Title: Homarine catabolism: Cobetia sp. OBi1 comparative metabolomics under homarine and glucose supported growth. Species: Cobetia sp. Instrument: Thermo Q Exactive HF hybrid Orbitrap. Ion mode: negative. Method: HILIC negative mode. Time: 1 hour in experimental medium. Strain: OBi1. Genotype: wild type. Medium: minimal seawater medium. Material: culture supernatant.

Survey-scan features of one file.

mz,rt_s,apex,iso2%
180.093,251,2.2e5,-
215.010,253,2.1e5,-
300.087,254,1.7e5,-
62.013,255,3.0e5,-
123.929,256,1.2e5,-
211.946,258,2.0e5,-
61.861,259,4.8e5,-
115.920,259,2.0e5,-
61.961,260,2.9e5,-
96.984,260,2.1e5,-
210.950,261,2.1e5,-
98.024,261,1.9e5,-
248.894,262,2.1e5,-
113.035,264,1.9e5,-
227.176,264,3.6e5,-
261.097,264,3.2e5,-
273.077,265,4.1e5,-
444.135,265,1.9e5,-
112.998,267,1.9e5,-
190.001,270,4.2e5,-
62.032,272,2.3e5,-
143.107,272,2.3e5,-
227.173,273,3.4e5,-
201.509,274,3.2e5,-
191.009,275,3.1e5,-
154.014,276,2.9e5,-
87.044,276,2.4e5,-
62.013,276,2.2e5,-
157.012,277,1.4e5,-
118.040,278,4.3e5,-
123.055,278,3.2e5,-
115.920,278,1.4e5,-
163.062,280,4.2e5,-
187.007,280,3.8e5,-
65.997,280,3.6e5,-
111.055,280,3.5e5,-
134.035,280,3.4e5,-
248.080,280,2.9e5,-
138.066,280,2.2e5,-
100.039,280,1.7e5,-
114.935,280,1.1e5,-
146.024,280,1.0e5,-
103.039,281,1.1e5,-
88.003,282,1.4e5,-
178.081,283,1.8e5,-
136.051,284,4.7e5,-
68.013,284,4.7e5,-
81.045,284,4.6e5,-
110.035,284,4.0e5,-
111.055,284,3.9e5,-
124.051,284,3.1e5,-
97.040,284,2.8e5,-
107.024,284,2.6e5,-
95.024,284,2.2e5,-
117.055,284,1.6e5,-
313.931,284,2.1e5,-
168.050,284,9.1e4,-
134.071,285,1.2e5,-
212.876,286,1.8e5,-
211.279,286,1.7e5,-
117.019,286,1.1e5,-
283.630,286,8.5e4,-
127.039,286,7.4e4,-
105.045,288,4.6e5,-
194.906,288,1.6e5,-
61.017,288,1.3e5,-
497.173,288,1.3e5,-
148.112,288,1.2e5,-
72.992,289,1.5e5,-
61.001,291,2.7e5,-
115.003,292,7.8e4,-
74.024,292,7.8e4,-
212.131,293,1.0e5,-
158.016,293,6.8e4,-
201.005,294,8.7e4,-
66.009,294,7.7e4,-
67.029,294,7.0e4,-
227.202,295,2.4e5,-
61.017,295,9.9e4,-
187.051,295,9.7e4,-
292.192,295,9.1e4,-
183.004,295,7.5e4,-
162.038,295,6.8e4,-
149.060,295,6.6e4,-
254.013,295,1.7e5,-
227.170,295,9.9e4,-
157.051,297,1.6e5,-
326.188,297,1.3e5,-
122.035,297,6.9e4,-
144.045,297,6.2e4,-
154.947,298,2.8e5,-
137.024,298,1.1e5,-
157.086,298,7.6e4,-
227.172,299,9.2e4,-
173.957,300,8.5e4,-
232.924,300,6.5e4,-
238.089,301,9.9e4,-
259.074,302,2.7e5,-
235.122,302,2.4e5,-
185.010,302,6.0e4,-
